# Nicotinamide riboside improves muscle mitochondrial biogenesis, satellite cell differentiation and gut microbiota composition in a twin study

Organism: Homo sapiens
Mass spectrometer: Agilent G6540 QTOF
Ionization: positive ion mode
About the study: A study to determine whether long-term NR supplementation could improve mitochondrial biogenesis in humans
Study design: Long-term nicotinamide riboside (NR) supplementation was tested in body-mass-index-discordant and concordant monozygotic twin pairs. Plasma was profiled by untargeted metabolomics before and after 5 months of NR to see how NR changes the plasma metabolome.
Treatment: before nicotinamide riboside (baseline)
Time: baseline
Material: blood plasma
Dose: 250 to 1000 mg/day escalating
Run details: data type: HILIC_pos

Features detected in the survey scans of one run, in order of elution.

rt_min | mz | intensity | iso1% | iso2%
1.32 | 1137.686 | 1.2e3 | - | -
1.32 | 199.127 | 6.6e2 | - | -
1.32 | 601.265 | 6.4e2 | - | -
1.32 | 181.133 | 6.1e2 | - | -
1.32 | 691.542 | 5.9e2 | - | -
1.32 | 1117.714 | 5.0e2 | 65 | -
1.32 | 334.305 | 4.0e2 | - | -
1.32 | 131.163 | 3.9e2 | - | -
1.33 | 272.186 | 1.9e3 | - | -
1.33 | 1037.655 | 1.8e3 | - | -
1.33 | 1061.656 | 1.6e3 | - | -
1.33 | 167.093 | 1.3e3 | - | -
1.33 | 582.296 | 1.1e3 | - | -
1.33 | 756.549 | 6.9e2 | - | -
1.33 | 812.617 | 4.4e2 | - | -
1.34 | 562.326 | 2.0e3 | 29 | -
1.34 | 623.285 | 9.0e2 | - | -
1.34 | 1073.744 | 8.6e2 | - | -
1.35 | 136.049 | 1.3e3 | - | -
1.35 | 292.159 | 7.5e2 | - | -
1.35 | 1100.640 | 4.2e2 | - | -
1.36 | 172.120 | 1.7e3 | - | -
1.36 | 72.044 | 5.5e2 | - | -
1.36 | 206.191 | 5.0e2 | - | -
1.37 | 1589.045 | 1.0e3 | 105 | -
1.37 | 237.233 | 5.0e2 | - | -
1.38 | 1567.063 | 2.0e3 | 89 | 98
1.38 | 302.198 | 8.1e2 | - | -
1.38 | 1098.633 | 7.2e2 | - | -
1.38 | 672.289 | 7.1e2 | - | -
1.38 | 702.542 | 5.8e2 | - | -
1.39 | 560.312 | 2.2e3 | - | -
1.39 | 416.316 | 1.7e3 | 24 | -
1.39 | 1587.033 | 7.1e2 | 72 | -
1.39 | 169.097 | 7.0e2 | - | -
1.39 | 534.356 | 7.0e2 | - | -
1.39 | 1086.667 | 5.9e2 | - | -
1.39 | 621.271 | 5.9e2 | - | -
1.39 | 151.063 | 4.7e2 | - | -
1.39 | 283.106 | 4.6e2 | - | -
1.40 | 330.228 | 1.4e3 | - | -
1.40 | 217.015 | 1.3e3 | - | -
1.40 | 1051.673 | 1.3e3 | - | -
1.40 | 527.435 | 1.3e3 | - | -
1.40 | 1053.688 | 1.0e3 | 78 | -
1.40 | 776.512 | 6.9e2 | - | -
1.40 | 663.457 | 6.8e2 | - | -
1.40 | 1070.155 | 5.4e2 | - | -
1.40 | 1585.019 | 4.9e2 | - | -
1.40 | 150.128 | 4.4e2 | - | -
1.41 | 1563.033 | 1.5e3 | 53 | 83
1.41 | 988.644 | 1.1e3 | - | -
1.41 | 532.337 | 8.5e2 | - | -
1.41 | 584.269 | 6.9e2 | - | -
1.41 | 619.256 | 6.1e2 | - | -
1.41 | 271.164 | 5.6e2 | - | -
1.42 | 558.296 | 2.4e3 | 32 | -
1.42 | 1559.008 | 1.3e3 | 89 | 106
1.42 | 578.394 | 9.8e2 | - | -
1.42 | 582.263 | 6.0e2 | - | -
1.42 | 1303.913 | 4.5e2 | - | -
1.43 | 963.642 | 1.7e3 | 58 | -
1.43 | 337.274 | 7.4e2 | - | -
1.43 | 582.422 | 4.4e2 | - | -
1.43 | 1069.585 | 4.4e2 | - | -
1.43 | 378.328 | 4.1e2 | - | -
1.43 | 1023.656 | 3.8e2 | - | -
1.44 | 166.063 | 2.4e3 | - | -
1.44 | 1031.137 | 1.3e3 | - | -
1.44 | 104.107 | 1.1e3 | - | -
1.44 | 670.326 | 7.6e2 | 63 | -
1.44 | 1532.986 | 6.8e2 | 98 | -
1.44 | 283.239 | 4.8e2 | - | -
1.44 | 1277.897 | 4.8e2 | 70 | -
1.44 | 1279.915 | 4.6e2 | - | -
1.44 | 521.094 | 4.3e2 | - | -
1.45 | 313.275 | 1.8e3 | 26 | -
1.45 | 497.215 | 1.6e3 | - | -
1.45 | 1030.128 | 8.0e2 | - | -
1.45 | 1278.300 | 5.1e2 | - | -
1.45 | 782.462 | 4.0e2 | 147 | -
1.46 | 1508.985 | 1.6e3 | 87 | -
1.46 | 1044.578 | 1.6e3 | 54 | -
1.46 | 1266.294 | 8.4e2 | - | -
1.46 | 1253.901 | 7.3e2 | 68 | 63
1.46 | 1526.960 | 5.6e2 | - | -
1.46 | 1035.640 | 5.2e2 | - | -
1.47 | 554.394 | 1.9e3 | 48 | -
1.47 | 506.323 | 7.6e2 | - | -
1.48 | 1484.988 | 1.5e3 | 72 | -
1.48 | 506.359 | 1.4e3 | 35 | -
1.48 | 770.467 | 1.2e3 | 82 | -
1.49 | 1011.641 | 1.9e3 | 49 | -
1.49 | 595.257 | 1.8e3 | - | -
1.49 | 532.283 | 1.5e3 | - | -
1.49 | 476.313 | 1.3e3 | - | -
1.49 | 585.227 | 8.7e2 | - | -
1.49 | 384.776 | 7.4e2 | - | -
1.50 | 1001.662 | 1.8e3 | 41 | -
1.50 | 208.133 | 1.3e3 | - | -
1.50 | 480.339 | 1.2e3 | - | -
1.50 | 574.316 | 7.4e2 | - | -
1.50 | 540.303 | 3.9e2 | - | -
1.51 | 504.308 | 1.5e3 | - | -
1.51 | 480.309 | 1.4e3 | 34 | -
1.51 | 780.553 | 9.4e2 | - | -
1.51 | 541.451 | 7.1e2 | - | -
1.51 | 351.332 | 6.9e2 | - | -
1.51 | 999.653 | 6.3e2 | - | -
1.51 | 158.104 | 5.3e2 | - | -
1.51 | 464.315 | 4.8e2 | - | -
1.51 | 422.348 | 4.6e2 | - | -
1.51 | 732.548 | 4.3e2 | - | -
1.52 | 351.328 | 7.8e2 | - | -
1.52 | 372.272 | 5.6e2 | - | -
1.52 | 632.181 | 5.2e2 | - | -
1.53 | 227.174 | 1.0e3 | - | -
1.53 | 127.087 | 6.4e2 | - | -
1.53 | 702.546 | 5.5e2 | - | -
1.53 | 813.010 | 5.0e2 | - | -
1.53 | 351.264 | 4.3e2 | - | -
1.54 | 286.103 | 2.1e3 | - | -
1.54 | 181.084 | 1.9e3 | - | -
1.54 | 159.028 | 1.1e3 | - | -
1.54 | 199.128 | 7.7e2 | - | -
1.54 | 330.227 | 5.4e2 | - | -
1.54 | 86.070 | 4.8e2 | - | -
1.54 | 111.091 | 4.6e2 | - | -
1.54 | 630.179 | 4.4e2 | - | -
1.54 | 301.120 | 4.4e2 | - | -
1.54 | 704.579 | 4.1e2 | - | -
1.56 | 480.345 | 1.8e3 | - | -
1.56 | 391.343 | 7.7e2 | - | -
1.56 | 961.626 | 6.6e2 | - | -
1.56 | 815.007 | 4.8e2 | - | -
1.56 | 309.297 | 4.4e2 | - | -
1.57 | 60.080 | 1.5e3 | - | -
1.57 | 146.060 | 1.2e3 | - | -
1.57 | 585.475 | 7.5e2 | - | -
1.57 | 170.092 | 7.2e2 | - | -
1.57 | 565.565 | 7.0e2 | - | -
1.57 | 214.180 | 5.9e2 | - | -
1.57 | 985.620 | 5.4e2 | - | -
1.57 | 385.350 | 5.2e2 | - | -
1.57 | 665.461 | 4.4e2 | - | -
1.57 | 440.382 | 4.3e2 | - | -
1.57 | 786.974 | 4.0e2 | - | -
1.58 | 935.612 | 1.7e3 | 53 | -
1.58 | 339.345 | 1.6e3 | - | -
1.58 | 347.233 | 8.3e2 | - | -
1.58 | 363.309 | 7.7e2 | - | -
1.58 | 434.203 | 6.8e2 | - | -
1.58 | 283.129 | 5.5e2 | - | -
1.58 | 257.225 | 4.1e2 | - | -
1.59 | 506.265 | 1.3e3 | 38 | -
1.59 | 500.305 | 6.9e2 | - | -
1.59 | 266.110 | 5.7e2 | - | -
1.59 | 475.281 | 5.0e2 | - | -
1.60 | 522.286 | 1.0e3 | - | -
1.60 | 226.182 | 7.5e2 | - | -
1.60 | 242.221 | 5.4e2 | - | -
1.60 | 454.378 | 5.4e2 | - | -
1.60 | 205.065 | 5.3e2 | - | -
1.60 | 601.469 | 5.3e2 | - | -
1.61 | 333.303 | 5.3e2 | - | -
1.61 | 141.102 | 4.7e2 | - | -
1.62 | 256.173 | 4.0e2 | - | -
1.63 | 257.150 | 2.3e3 | 18 | -
1.63 | 540.366 | 1.1e3 | 51 | -
1.63 | 466.292 | 1.1e3 | - | -
1.63 | 672.526 | 4.9e2 | - | -
1.63 | 148.112 | 4.0e2 | - | -
1.64 | 678.325 | 1.6e3 | 52 | 24
1.64 | 480.312 | 1.5e3 | 42 | -
1.64 | 497.423 | 8.3e2 | - | -
1.64 | 292.156 | 6.8e2 | - | -
1.64 | 245.189 | 5.1e2 | - | -
1.64 | 210.158 | 4.7e2 | - | -
1.64 | 694.301 | 4.0e2 | - | -
1.65 | 656.342 | 8.9e2 | 38 | -
1.65 | 454.329 | 8.7e2 | - | -
1.65 | 551.238 | 7.8e2 | - | -
1.65 | 780.553 | 6.4e2 | - | -
1.65 | 59.072 | 5.7e2 | - | -
1.65 | 90.935 | 4.7e2 | - | -
1.65 | 484.380 | 4.1e2 | - | -
1.66 | 282.279 | 7.5e2 | - | -
1.66 | 702.541 | 5.7e2 | - | -
1.66 | 162.127 | 4.8e2 | - | -
1.66 | 372.347 | 4.1e2 | - | -
1.67 | 206.190 | 4.1e2 | - | -
1.67 | 111.055 | 4.1e2 | - | -
1.68 | 425.366 | 7.0e2 | - | -
1.68 | 150.128 | 5.9e2 | - | -
1.68 | 488.310 | 5.8e2 | - | -
1.68 | 385.350 | 5.2e2 | - | -
1.68 | 526.376 | 4.2e2 | - | -
1.68 | 185.164 | 4.2e2 | - | -
1.68 | 396.357 | 4.1e2 | - | -
1.68 | 299.140 | 3.9e2 | - | -
